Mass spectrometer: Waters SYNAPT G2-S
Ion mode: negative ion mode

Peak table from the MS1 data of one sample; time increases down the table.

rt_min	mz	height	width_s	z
4.35	309.107	4.7e2	15	-
4.36	261.087	6.0e2	11	-
4.38	211.018	3.0e3	10	1
4.38	307.085	2.3e3	7	1
4.38	329.068	1.0e3	7	-
4.38	259.129	6.3e2	6	-
4.38	239.059	5.5e2	3	-
4.38	229.120	4.6e2	5	-
4.40	181.048	3.3e3	10	-
4.40	249.036	1.5e3	10	-
4.40	159.066	1.4e3	6	-
4.40	131.071	1.1e3	7	-
4.40	285.127	8.5e2	5	-
4.40	317.022	7.2e2	10	-
4.40	303.133	6.3e2	10	-
4.40	261.029	4.6e2	8	-
4.40	403.020	4.5e2	7	-
4.40	385.011	4.3e2	9	-
4.40	97.066	4.3e2	8	-
4.43	199.059	1.6e3	9	-
4.43	148.041	1.2e3	5	-
4.43	403.196	5.7e2	8	-
4.43	309.099	4.9e2	22	-
4.44	353.034	1.7e3	6	-
4.44	196.062	8.5e2	4	-
4.44	397.859	5.0e2	15	-
4.50	238.931	4.8e2	39	-
4.51	518.869	7.6e2	57	-
4.51	322.139	6.2e2	5	-
4.51	654.842	4.5e2	17	-
4.53	460.070	8.5e2	4	-
4.53	586.856	5.7e2	22	-
4.55	397.187	1.1e3	4	-
4.55	423.139	6.6e2	9	-
4.55	303.134	6.6e2	3	-
4.55	285.124	6.5e2	5	-
4.55	277.122	5.5e2	5	-
4.55	306.921	4.8e2	12	-
4.55	249.963	4.4e2	12	-
4.56	384.934	2.3e3	171	1
4.56	378.917	1.7e3	170	-
4.56	452.922	1.7e3	81	-
4.56	334.096	1.6e3	5	1
4.56	520.908	1.3e3	75	-
4.58	316.947	3.5e3	170	-
4.58	331.117	1.3e3	6	-
4.58	254.047	7.7e2	6	-
4.58	142.069	6.8e2	6	-
4.58	340.866	5.2e2	10	-
4.61	187.007	8.4e2	8	-
4.61	303.062	6.4e2	8	-
4.61	219.027	4.5e2	4	-
4.61	131.062	4.3e2	11	-
4.61	121.029	4.3e2	8	-
4.63	319.139	1.5e3	5	-
4.63	450.881	8.8e2	59	-
4.64	337.038	9.7e2	14	-
4.64	229.098	7.9e2	7	-
4.64	297.084	7.7e2	6	-
4.64	435.127	6.2e2	4	-
4.66	217.048	5.6e2	4	-
4.66	167.918	4.8e2	64	-
4.68	333.133	2.5e3	5	1
4.68	355.115	1.4e3	4	-
4.68	170.082	1.2e3	6	-
4.68	354.106	1.2e3	4	-
4.68	332.124	1.1e3	5	-
4.68	238.070	9.5e2	6	-
4.68	529.790	4.5e2	18	-
4.68	394.157	4.2e2	9	-
4.70	482.125	3.2e3	4	1
4.70	168.989	1.7e3	47	-
4.70	464.145	5.7e2	11	-
4.71	131.071	9.2e2	7	-
4.71	262.075	7.1e2	4	-
4.71	199.058	7.1e2	8	-
4.71	255.233	7.1e2	25	-
4.71	430.159	5.3e2	6	-
4.71	309.094	5.2e2	19	-
4.73	254.103	1.2e3	4	-
4.73	464.014	7.2e2	9	-
4.73	387.164	6.5e2	5	-
4.73	328.041	6.3e2	7	-
4.73	390.012	4.9e2	9	-
4.75	74.025	1.5e3	10	-
4.75	255.089	1.3e3	3	-
4.75	375.130	1.2e3	5	-
4.75	322.024	1.0e3	4	-
4.75	343.129	9.6e2	10	1
4.75	396.028	7.2e2	6	-
4.75	154.947	5.7e2	93	-
4.75	349.002	5.4e2	9	-
4.75	273.091	5.2e2	8	-
4.75	536.204	4.8e2	12	-
4.75	667.978	4.2e2	7	-
4.79	524.886	5.2e2	5	-
4.81	401.180	9.6e2	8	-
4.81	363.118	8.2e2	5	-
4.81	433.114	8.1e2	7	-
4.81	656.883	4.6e2	32	-
4.83	421.145	4.1e3	8	1
4.83	489.132	3.2e3	7	1
4.83	557.118	2.2e3	6	1
4.83	369.123	1.5e3	5	1
4.83	625.105	1.1e3	6	1
4.83	593.328	9.9e2	4	-
4.83	693.093	6.6e2	8	-
4.83	415.128	6.5e2	5	-
4.83	385.096	4.4e2	9	-
4.84	348.007	1.0e3	5	-
4.84	258.039	9.4e2	4	-
4.84	144.046	8.2e2	6	-
4.84	307.151	5.2e2	7	-
4.84	505.096	5.1e2	8	-
4.86	536.205	3.1e3	4	-
4.90	243.993	1.6e3	5	-
4.90	311.979	1.5e3	6	-
4.90	182.022	1.5e3	6	-
4.90	159.033	1.4e3	6	-
4.90	317.996	1.3e3	5	-
4.90	385.983	1.3e3	5	-
4.90	250.009	1.3e3	5	-
4.90	228.027	9.9e2	4	-
4.90	308.939	8.2e2	6	-
4.90	215.998	7.6e2	7	-
4.90	379.967	6.8e2	5	-
4.90	447.955	6.1e2	4	-
4.90	453.971	4.6e2	4	-
4.90	589.946	4.6e2	5	-
4.91	172.098	9.3e2	6	-
4.91	515.941	6.6e2	5	-
4.91	370.067	6.4e2	6	-
4.91	521.957	6.1e2	4	-
4.91	131.037	5.3e2	7	-
4.93	348.087	1.4e3	5	-
4.93	414.919	9.8e2	4	-
4.93	392.936	7.6e2	6	-
4.93	299.149	7.5e2	5	-
4.93	360.149	4.3e2	8	-
4.95	382.894	6.1e2	42	-
4.98	472.179	2.5e3	6	1
4.98	540.165	7.5e2	7	-
4.98	218.980	5.3e2	19	-
4.98	170.083	5.0e2	8	-
4.98	151.040	4.9e2	8	-
4.98	534.841	4.4e2	44	-
4.99	207.012	2.8e3	10	-
4.99	588.896	1.2e3	34	-
4.99	446.904	9.1e2	80	-
4.99	588.240	7.7e2	6	1
4.99	295.117	4.7e2	11	-
4.99	376.149	4.6e2	11	-
5.01	146.961	1.2e3	110	-
5.01	397.859	4.6e2	49	-
5.01	483.981	4.5e2	13	-
5.03	280.020	3.5e3	5	-
5.03	361.140	3.1e3	4	1
5.03	348.007	1.8e3	5	-
5.03	212.033	1.8e3	5	-
5.03	343.129	9.1e2	4	-
5.03	415.995	8.7e2	7	-
5.03	319.138	8.1e2	4	-
5.03	274.003	7.1e2	5	-
5.03	341.991	5.6e2	5	-
5.03	409.977	5.6e2	7	-
5.03	289.111	5.4e2	6	-
5.03	681.274	4.4e2	7	-
5.04	293.063	2.4e3	5	-
5.04	349.165	1.5e3	14	1
5.04	351.143	4.7e2	7	-
5.06	283.156	7.2e2	5	-
5.06	203.129	4.7e2	8	-
5.08	295.122	1.2e3	5	1
5.08	261.125	7.2e2	8	-
5.08	317.105	5.7e2	7	-
5.08	102.957	5.4e2	31	-
5.08	292.926	5.3e2	50	-
5.08	435.140	5.0e2	10	-
5.08	444.866	4.8e2	22	-
5.08	233.043	4.3e2	9	-
5.10	130.966	2.3e3	266	-
5.10	376.143	9.2e2	7	-
5.10	284.015	4.4e2	5	-
5.11	214.109	1.3e3	8	-
5.11	130.088	8.7e2	6	-
5.11	514.892	7.9e2	21	-
5.11	216.028	7.6e2	5	-
5.11	150.057	6.5e2	7	-
5.11	191.033	4.4e2	10	-
5.11	239.091	4.2e2	22	-
5.13	301.119	3.3e3	6	1
5.13	172.098	1.8e3	7	-
5.13	283.108	1.4e3	5	-
5.13	240.085	7.9e2	5	-
5.13	363.180	4.4e2	7	-
5.16	182.082	2.8e3	8	-
5.16	472.179	2.1e3	6	1
5.16	329.104	1.3e3	6	-
5.16	250.070	9.8e2	8	-
5.16	579.277	9.0e2	7	1
5.16	282.095	6.0e2	12	-
5.18	287.186	2.8e3	7	1
5.18	314.107	1.4e3	5	-
5.18	186.114	1.3e3	6	-
5.18	361.091	8.2e2	7	-
5.18	135.045	5.7e2	12	-
5.18	426.173	5.2e2	7	-
5.18	254.102	4.3e2	4	-
5.19	743.401	2.6e3	6	1
5.19	224.092	1.6e3	7	-
5.19	170.082	1.4e3	7	-
5.19	355.173	1.2e3	6	-
5.19	215.092	6.8e2	4	-
5.19	237.076	6.4e2	9	-
5.19	163.040	5.4e2	10	-
5.19	239.129	5.0e2	11	-
5.19	293.101	4.3e2	8	-
5.21	257.139	3.0e3	8	1
5.21	361.139	1.6e3	5	-
5.21	325.127	1.3e3	7	-
5.21	292.079	8.4e2	6	-
5.21	343.129	6.7e2	10	-
5.21	154.947	6.3e2	29	-
5.21	238.069	5.9e2	6	-
5.21	306.918	4.3e2	16	-
5.23	201.113	6.6e2	5	-
5.23	395.062	4.3e2	6	-
5.24	227.129	1.7e3	7	-
5.24	469.067	8.8e2	6	-
5.24	225.113	8.5e2	11	-
5.24	405.166	5.7e2	5	-
5.24	365.197	5.1e2	10	-
5.24	269.100	4.7e2	5	-
5.26	333.093	3.4e3	5	1
5.26	401.080	1.5e3	6	-
5.26	347.113	1.4e3	5	-
5.26	379.176	1.3e3	6	1
5.26	327.076	1.3e3	6	-
5.26	369.096	7.9e2	6	-
5.26	447.163	6.2e2	8	-
5.26	537.055	5.6e2	4	-
5.26	383.077	5.4e2	23	-
5.26	461.208	4.3e2	5	-
5.30	253.059	1.9e3	5	-
5.30	231.078	1.3e3	4	-
5.30	367.178	5.4e2	10	-
5.30	321.045	4.2e2	11	-
5.31	211.018	3.6e3	6	-
5.31	341.065	1.2e3	5	-
5.31	433.107	8.5e2	6	-
5.31	496.141	7.8e2	5	-
5.31	365.120	7.7e2	7	-
5.31	501.095	5.0e2	6	-
5.31	153.019	4.8e2	10	-
5.31	303.846	4.3e2	22	-
5.34	240.085	2.4e3	8	1
5.34	74.025	1.7e3	7	-
5.34	364.180	7.3e2	7	1
5.34	320.073	5.4e2	6	-
5.34	376.059	5.3e2	4	-
5.34	388.058	5.1e2	5	-
5.34	244.886	4.6e2	9	-
5.34	393.189	4.5e2	11	-
5.36	553.235	1.3e3	5	1
5.36	314.056	7.5e2	7	-
5.36	364.996	6.4e2	7	-
5.36	242.057	5.8e2	4	-
5.36	478.117	5.1e2	5	-
5.36	456.046	5.0e2	5	-
5.38	295.129	1.2e3	7	-
5.38	296.112	5.6e2	5	-
5.38	308.097	5.3e2	19	-
5.38	332.117	5.0e2	16	-
5.38	172.958	4.9e2	10	-
5.38	275.106	4.3e2	7	-
5.38	532.240	4.3e2	6	-
5.39	285.170	2.5e3	6	1
5.39	459.129	1.7e3	4	-
5.39	353.157	1.3e3	5	1
5.39	416.191	8.1e2	4	-
5.39	157.087	5.2e2	5	-
5.39	225.075	4.6e2	5	-
5.41	202.108	1.5e3	6	-
5.41	164.036	5.1e2	12	-
5.41	325.139	4.9e2	13	-
5.41	270.096	4.8e2	4	-
5.43	353.033	1.3e3	15	-
5.43	181.087	9.9e2	7	-
5.43	399.065	7.6e2	6	-
5.43	217.107	5.8e2	7	-
5.43	325.059	4.7e2	4	-
5.44	227.129	2.2e3	5	1
5.44	295.116	1.4e3	7	-
5.44	384.981	9.3e2	8	-
5.44	359.123	8.4e2	7	-
5.44	255.124	5.0e2	8	-
5.46	243.124	3.2e3	5	-
5.46	265.105	2.3e3	5	-
5.46	390.999	1.8e3	9	1
5.46	458.985	1.7e3	9	-
5.46	199.007	1.6e3	14	-
5.46	526.973	1.1e3	9	-
5.46	452.969	1.1e3	9	-
5.46	369.016	8.1e2	9	-
5.46	457.113	7.3e2	9	-
5.46	301.030	7.0e2	6	-
5.46	588.945	6.4e2	6	-
5.46	333.092	6.3e2	4	-
5.46	594.961	6.1e2	10	-
5.46	239.091	5.6e2	8	-
5.46	533.040	4.9e2	5	-
5.48	323.012	3.5e3	9	1
5.48	187.038	3.1e3	9	-
5.48	255.025	2.9e3	8	1
5.48	353.100	2.9e3	5	-
5.48	295.013	2.2e3	8	-
5.48	263.052	2.1e3	8	-
5.48	637.327	1.8e3	6	1
5.48	428.129	1.3e3	6	-
5.48	121.066	1.3e3	9	-
5.48	383.109	1.1e3	6	-
5.48	119.050	1.0e3	9	-
5.48	249.008	9.7e2	8	-
5.48	459.033	8.9e2	4	-
5.48	418.206	8.6e2	5	-
5.48	496.117	8.6e2	5	-
5.48	520.956	8.1e2	6	-
5.48	705.315	7.8e2	6	-
5.48	223.014	7.8e2	4	-
5.48	363.000	7.5e2	9	-
5.48	316.995	6.8e2	10	-
5.48	443.068	6.1e2	3	-
5.48	527.021	5.0e2	4	-
5.48	683.333	4.5e2	4	-
5.48	518.097	4.3e2	5	-
5.50	111.081	1.5e3	7	-
5.50	390.150	1.4e3	5	-
5.50	206.082	7.1e2	7	-
5.50	331.039	6.4e2	7	-
5.50	450.110	6.4e2	6	-
5.50	345.097	5.8e2	8	-
5.50	223.098	5.7e2	8	-
5.50	399.026	4.9e2	8	-
5.50	586.084	4.6e2	5	-
5.50	385.185	4.2e2	10	-
5.52	579.277	1.4e3	6	1
5.52	340.187	5.6e2	6	-
5.52	574.003	5.3e2	5	-
5.54	302.055	4.2e3	6	1
5.54	376.060	2.3e3	7	-
5.54	308.072	2.1e3	6	-
5.54	444.046	1.8e3	6	-
5.54	435.170	1.8e3	7	1
5.54	370.043	1.7e3	7	-
5.54	230.056	1.6e3	6	-
5.54	256.050	1.6e3	5	-
5.54	128.108	1.4e3	6	-
5.54	429.155	1.3e3	4	-
5.54	512.034	1.2e3	6	-
5.54	503.157	1.1e3	5	-
5.54	284.111	1.0e3	7	-
5.54	580.021	9.6e2	5	-
5.54	320.998	7.9e2	7	-
5.54	506.017	7.6e2	5	-
5.54	272.022	7.6e2	6	-
5.54	438.029	7.1e2	5	-
5.54	648.005	6.4e2	5	-
5.54	232.053	5.7e2	6	-
5.54	383.153	4.8e2	5	-
5.56	253.050	6.4e2	9	-
5.58	333.006	2.2e3	9	1
5.58	381.227	1.9e3	5	-
5.58	335.023	1.2e3	8	1
5.58	242.139	1.2e3	5	-
5.58	283.118	6.1e2	4	-
5.58	383.062	6.0e2	4	-
5.58	449.213	5.5e2	5	-
5.58	357.004	5.2e2	9	-
5.58	349.126	4.4e2	19	-
5.59	354.989	8.7e2	9	-
5.61	452.922	1.6e3	33	1
5.61	520.909	1.2e3	31	-
5.61	339.089	5.3e2	6	-
5.61	351.018	4.9e2	6	-
5.61	205.045	4.9e2	4	-
5.61	238.931	4.9e2	16	-
5.61	456.898	4.8e2	19	-
5.63	359.020	1.5e3	9	-
5.63	403.196	5.8e2	4	-
5.63	240.910	4.9e2	44	-
5.63	586.855	4.4e2	27	-
5.64	242.943	2.8e3	47	-
5.64	383.079	1.3e3	8	-
5.64	228.123	1.2e3	6	-
5.64	409.059	1.2e3	11	-
5.64	347.150	9.3e2	7	-
5.64	351.143	7.5e2	6	-
5.66	349.165	1.8e3	8	1
5.66	363.181	1.4e3	10	1
5.66	283.154	1.3e3	6	-
